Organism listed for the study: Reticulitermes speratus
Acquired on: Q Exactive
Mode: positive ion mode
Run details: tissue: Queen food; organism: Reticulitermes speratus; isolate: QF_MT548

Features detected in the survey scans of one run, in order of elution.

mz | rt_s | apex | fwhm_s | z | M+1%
804.4918 | 2155 | 9.6e4 | 11 | 1 | 39
788.5180 | 2155 | 6.4e4 | 9 | - | -
515.4126 | 2155 | 5.2e4 | 8 | - | -
784.5132 | 2155 | 3.5e4 | 9 | - | -
537.3952 | 2155 | 3.3e4 | 9 | - | -
488.7918 | 2155 | 2.9e4 | 60 | - | -
821.4699 | 2155 | 2.6e4 | 7 | - | -
304.3180 | 2159 | 2.8e4 | 19 | - | -
341.1720 | 2159 | 2.5e4 | 49 | - | -
304.1913 | 2161 | 1.3e5 | 34 | 1 | 15
287.1705 | 2161 | 3.1e4 | 25 | - | -
372.8810 | 2161 | 3.0e4 | 48 | - | -
281.2473 | 2161 | 2.5e4 | 166 | - | -
304.3103 | 2163 | 8.9e4 | 25 | 1 | 19
304.2924 | 2163 | 4.2e4 | 18 | - | -
511.8296 | 2164 | 3.6e4 | 94 | - | -
271.2267 | 2164 | 2.5e4 | 13 | - | -
352.8156 | 2166 | 2.5e4 | 17 | - | -
390.8559 | 2166 | 2.5e4 | 19 | - | -
908.2591 | 2168 | 2.8e4 | 61 | - | -
655.4704 | 2169 | 5.5e4 | 8 | - | -
634.5408 | 2169 | 3.3e4 | 8 | - | -
412.8464 | 2169 | 3.0e4 | 92 | - | -
225.1023 | 2169 | 2.8e4 | 96 | - | -
445.4081 | 2169 | 2.8e4 | 10 | - | -
546.5246 | 2171 | 1.0e5 | 10 | 1 | 37
304.2819 | 2171 | 4.5e4 | 108 | - | -
287.2710 | 2171 | 2.4e4 | 37 | - | -
602.4912 | 2172 | 6.8e4 | 10 | 1 | 47
579.4390 | 2172 | 3.2e4 | 7 | - | -
428.8202 | 2172 | 2.5e4 | 84 | - | -
379.0136 | 2174 | 1.2e5 | 16 | - | -
378.9779 | 2174 | 8.4e4 | 19 | - | -
304.2984 | 2174 | 7.6e4 | 23 | - | -
304.2039 | 2174 | 5.2e4 | 27 | - | -
373.9628 | 2174 | 2.9e4 | 32 | - | -
558.5095 | 2174 | 2.3e4 | 11 | - | -
577.8361 | 2176 | 6.9e4 | 11 | - | -
362.9910 | 2176 | 2.7e4 | 35 | - | -
763.6044 | 2176 | 2.5e4 | 9 | - | -
